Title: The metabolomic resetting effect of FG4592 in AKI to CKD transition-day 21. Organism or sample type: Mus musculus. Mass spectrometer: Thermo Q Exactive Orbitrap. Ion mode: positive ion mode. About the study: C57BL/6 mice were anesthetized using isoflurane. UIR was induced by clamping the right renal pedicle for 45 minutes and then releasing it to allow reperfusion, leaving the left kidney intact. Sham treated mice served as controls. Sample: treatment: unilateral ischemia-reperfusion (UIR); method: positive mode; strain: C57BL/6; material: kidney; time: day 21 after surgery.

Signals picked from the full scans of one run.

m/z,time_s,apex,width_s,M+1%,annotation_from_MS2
270.1,90,2.0e7,6,9,C8H16NO7S+
309.1,90,1.6e7,5,11,C11H21N2O8+
176.1,90,1.1e7,3,-,
113.0,90,1.0e7,5,14,
302.1,90,9.3e6,6,10,C8H16NO9S+
159.1,90,8.9e6,3,12,
84.0,90,7.4e6,5,12,
276.1,90,4.7e6,5,13,C11H18NO7+
278.1,90,4.7e6,5,16,
140.0,90,4.7e6,6,-,
99.0,91,7.1e7,5,-,
130.0,91,7.0e7,4,-,
100.1,91,3.0e7,11,2,
119.1,91,2.6e7,4,8,
309.1,91,1.7e7,4,35,C11H21N2O8+
149.0,91,1.6e7,11,20,C8H5O3+
288.1,91,1.4e7,4,13,C8H18NO8S+
176.1,91,9.9e6,6,-,
145.0,91,9.2e6,8,-,
114.1,91,7.3e6,6,-,
127.0,91,6.1e6,11,10,
160.1,91,5.8e6,9,-,
323.1,91,5.4e6,5,13,C11H19N2O9+
296.1,91,4.7e6,5,-,C10H18NO9+
240.1,91,4.4e6,5,-,C7H14NO6S+
113.0,92,3.4e7,6,5,
114.1,92,1.4e7,4,13,
282.1,92,1.1e7,5,11,C10H20NO8+
264.1,92,4.5e6,6,-,
118.1,94,1.5e8,4,1,
279.2,94,1.7e7,6,-,
292.1,94,1.1e7,6,6,
266.1,94,6.0e6,10,11,
310.1,95,3.9e7,6,13,
100.1,95,3.2e7,8,7,
148.1,95,2.0e7,11,-,
144.1,95,1.1e7,5,-,
249.2,95,1.1e7,4,-,
138.1,95,6.5e6,10,12,
196.1,95,6.3e6,5,-,C6H14NO4S+
138.1,96,1.7e7,9,5,
324.1,96,1.6e7,5,13,C11H18NO10+
236.1,96,1.4e7,5,10,
133.1,96,7.6e6,4,-,
205.1,96,6.8e6,5,-,
179.0,96,4.7e6,5,-,
132.1,98,2.6e8,4,3,C4H10N3O2+
117.1,98,5.9e7,4,5,
146.1,98,3.9e7,5,8,C7H16NO2+
120.1,98,2.5e7,8,-,
133.1,98,1.1e7,8,-,
116.1,98,7.4e6,5,13,
113.0,98,7.3e6,5,-,
251.2,98,4.6e6,4,25,
263.2,98,4.5e6,7,5,
117.1,99,3.5e7,5,8,
162.1,99,2.6e7,5,-,
135.1,99,1.2e7,8,-,
144.1,99,9.7e6,5,6,C6H10NO3+
192.1,99,9.1e6,5,-,
130.1,99,9.0e6,4,-,
204.1,99,6.9e6,13,21,
116.1,100,1.6e8,4,1,
100.1,100,2.7e7,5,6,
279.2,100,2.0e7,7,-,
143.1,100,8.6e6,7,-,
134.0,102,5.1e7,5,1,
158.1,102,1.1e7,9,13,C8H16NO2+
280.1,102,8.2e6,7,21,
174.1,102,5.9e6,5,-,
324.1,102,5.2e6,7,11,
190.1,102,5.0e6,4,-,
146.1,103,4.2e7,5,18,
100.1,103,2.9e7,7,6,
155.1,103,2.6e7,4,7,C7H11N2O2+
134.1,103,2.0e7,6,3,
149.0,103,1.9e7,10,8,
145.1,103,9.4e6,4,-,
130.0,103,8.8e6,7,-,
88.0,103,7.5e6,5,3,C3H6NS+
189.1,103,6.0e6,5,-,
240.1,103,4.4e6,4,-,
134.0,104,3.5e7,7,-,Thiazolidine-4-carboxylic acid; C4H7NO2S [M+H]+
279.2,104,2.0e7,4,17,
186.1,104,1.4e7,6,-,C8H16N3S+
175.1,104,9.2e6,6,10,
230.1,106,6.0e7,6,24,
120.1,106,8.4e6,4,-,
134.0,106,7.3e6,4,-,Thiazolidine-4-carboxylic acid; C4H7NO2S [M+H]+
100.1,107,2.7e7,6,6,
149.0,107,2.0e7,10,9,
230.1,107,1.1e7,6,11,
194.0,107,7.8e6,6,6,
173.1,107,7.1e6,6,5,
164.0,107,4.6e6,4,7,
144.1,109,9.4e6,11,-,
130.0,109,8.9e6,11,-,
278.1,109,8.9e6,6,-,C11H20NO7+
270.0,109,7.5e6,6,21,
259.1,109,7.0e6,6,4,C10H15N2O6+
